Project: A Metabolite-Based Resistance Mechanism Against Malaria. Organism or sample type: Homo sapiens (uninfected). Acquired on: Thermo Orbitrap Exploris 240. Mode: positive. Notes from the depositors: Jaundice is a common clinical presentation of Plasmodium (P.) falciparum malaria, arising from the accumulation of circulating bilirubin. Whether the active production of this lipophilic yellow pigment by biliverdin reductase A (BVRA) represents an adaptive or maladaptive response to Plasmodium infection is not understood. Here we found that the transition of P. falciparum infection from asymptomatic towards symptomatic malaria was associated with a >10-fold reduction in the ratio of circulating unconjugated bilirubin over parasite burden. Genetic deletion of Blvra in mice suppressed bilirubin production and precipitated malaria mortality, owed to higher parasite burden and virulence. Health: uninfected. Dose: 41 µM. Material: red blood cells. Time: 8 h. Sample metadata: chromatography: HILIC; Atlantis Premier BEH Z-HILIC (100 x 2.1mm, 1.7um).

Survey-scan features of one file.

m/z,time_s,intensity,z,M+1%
758.6014,1035,1.8e5,-,-
890.2333,1035,1.6e5,-,-
793.1025,1035,1.6e5,-,-
848.2159,1035,1.5e5,-,-
756.3490,1035,1.4e5,-,-
93.4574,1035,1.1e5,-,-
98.9613,1035,1.0e5,-,-
838.0526,1036,3.7e5,3,81
893.9951,1036,3.6e5,-,-
800.1017,1036,3.0e5,-,-
794.0506,1036,3.0e5,1,59
894.4066,1036,3.0e5,-,-
805.6871,1036,2.8e5,-,-
754.9499,1036,2.8e5,-,-
885.6861,1036,2.7e5,-,-
756.6004,1036,2.2e5,-,-
858.2256,1036,2.1e5,-,-
887.3498,1036,2.1e5,-,-
887.9386,1036,2.0e5,-,-
886.2321,1036,2.0e5,-,-
762.2489,1036,1.9e5,-,-
887.4687,1036,1.9e5,-,-
892.4689,1036,1.5e5,-,-
892.7621,1036,1.4e5,-,-
889.7631,1037,4.7e5,-,-
894.2902,1037,4.1e5,-,-
723.4786,1037,3.5e5,-,-
887.1729,1037,3.2e5,-,-
888.7630,1037,2.8e5,-,-
889.5276,1037,2.8e5,-,-
759.1488,1037,2.7e5,2,141
759.9971,1037,2.5e5,-,-
805.8458,1037,2.3e5,-,-
892.4093,1037,2.2e5,-,-
723.2394,1037,2.2e5,-,-
802.5241,1037,2.0e5,-,-
896.2900,1037,2.0e5,-,-
793.1564,1037,2.0e5,-,-
858.4486,1037,1.9e5,-,-
886.3508,1037,1.8e5,-,-
894.5828,1037,1.8e5,-,-
858.3361,1037,1.7e5,-,-
93.5006,1037,1.4e5,-,-
98.9810,1037,1.3e5,-,-
779.3350,1038,2.7e5,-,-
795.9993,1038,2.4e5,-,-
845.8289,1038,2.3e5,-,-
805.5279,1038,2.0e5,-,-
893.6451,1038,1.8e5,-,-
847.1635,1038,1.7e5,-,-
845.2198,1038,1.5e5,-,-
795.9445,1038,1.4e5,-,-
93.5068,1038,1.3e5,-,-
88.5855,1038,1.2e5,-,-
847.9967,1038,1.1e5,-,-
838.1082,1039,4.4e5,-,-
794.5772,1039,3.3e5,-,-
837.9979,1039,3.0e5,-,-
885.6326,1039,2.9e5,-,-
894.1125,1039,2.9e5,-,-
758.5509,1039,2.6e5,-,-
802.3141,1039,2.2e5,-,-
813.1608,1039,2.1e5,-,-
857.7696,1039,2.1e5,-,-
896.7011,1039,2.0e5,-,-
886.4663,1039,1.7e5,-,-
885.7439,1039,1.7e5,-,-
839.3326,1039,1.6e5,-,-
848.4398,1039,1.2e5,-,-
799.9980,1040,3.8e5,1,34
888.1149,1040,3.7e5,-,-
894.1716,1040,3.3e5,-,-
894.4667,1040,3.0e5,-,-
839.2776,1040,2.3e5,-,-
794.2089,1040,1.7e5,-,-
192.9759,1040,1.2e5,-,-
889.2355,1040,1.2e5,-,-
888.4092,1041,2.0e5,-,-
797.6851,1041,1.8e5,-,-
840.0536,1041,1.5e5,-,-
835.6632,1041,1.3e5,-,-
756.4495,1041,1.3e5,2,128
756.3992,1042,2.3e5,-,-
885.4637,1042,1.8e5,-,-
721.0961,1042,1.8e5,3,174
802.2592,1042,1.2e5,-,-
887.8793,1042,1.1e5,-,-
98.9614,1042,1.0e5,-,-
846.5508,1043,2.3e5,-,-
721.5253,1043,2.1e5,-,-
895.7005,1043,1.5e5,-,-
892.5263,1043,1.5e5,-,-
894.6990,1043,1.5e5,-,-
190.9790,1044,1.8e5,-,-
800.3648,1044,1.7e5,-,-
757.7020,1044,1.4e5,-,-
151.0963,1044,1.1e5,-,-
794.4710,1044,8.5e4,-,-
795.8407,1045,2.2e5,-,-
839.7746,1045,1.7e5,-,-
885.5210,1045,1.5e5,-,-
847.1079,1045,8.6e4,-,-
128.0704,1045,8.3e4,-,-
886.5250,1045,1.7e5,-,-
795.4731,1045,1.6e5,-,-
723.1448,1045,1.6e5,-,-
210.1096,1045,9.0e4,-,-
171.1488,1046,2.7e5,-,-
846.7743,1047,2.4e5,-,-
894.5248,1047,1.6e5,-,-
846.6064,1047,1.2e5,-,-
888.8210,1047,1.1e5,-,-
885.9662,1047,1.0e5,-,-
754.9969,1047,9.8e4,-,-
721.0482,1048,8.6e4,-,-
115.0864,1048,6.0e4,-,-
182.1649,1050,1.3e5,-,-
758.3507,1050,1.1e5,-,-
374.3009,1050,6.5e4,-,-
896.9963,1050,6.1e4,-,-
157.1333,1051,1.4e5,-,-
857.6690,1051,1.4e5,-,-
75.0933,1051,8.1e4,-,-
69.0446,1051,7.5e4,-,-
113.1072,1052,5.2e5,-,-
139.1228,1052,2.4e5,-,-
102.1275,1053,3.6e5,-,-
72.0807,1053,2.9e5,-,-
167.1540,1053,1.9e5,-,-
143.1541,1053,1.3e5,-,-
117.1385,1053,8.1e4,-,-
145.1697,1053,6.2e4,-,-
194.1172,1055,2.7e5,-,-
184.1806,1055,2.3e5,-,-
114.0911,1055,1.5e5,-,-
116.1068,1055,1.1e5,-,-
144.1381,1055,7.0e4,-,-
892.1157,1055,6.5e4,-,-
156.1493,1056,9.3e4,-,-
118.0861,1059,2.9e5,-,-
159.1490,1059,6.3e4,-,-
194.1173,1062,2.9e5,-,-
114.0660,1064,2.5e5,-,-
194.1173,1066,2.8e5,-,-
74.0977,1071,9.7e4,-,-
74.0979,1086,6.6e4,-,-
194.1173,1088,1.9e5,-,-
111.0915,1092,5.6e5,-,-
194.1172,1096,1.6e5,-,-
111.0914,1097,5.5e5,-,-
114.0660,1109,2.8e5,-,-
194.1171,1129,1.5e5,-,-
194.1172,1132,1.4e5,-,-
60.0443,1154,3.9e5,-,-
171.1489,1155,2.6e5,-,-
194.1172,1157,1.5e5,-,-
239.1486,1167,4.1e5,-,-
194.1172,1183,1.6e5,-,-
60.0442,1188,4.8e5,-,-
194.1172,1193,1.6e5,-,-
74.0947,1198,6.9e4,-,-
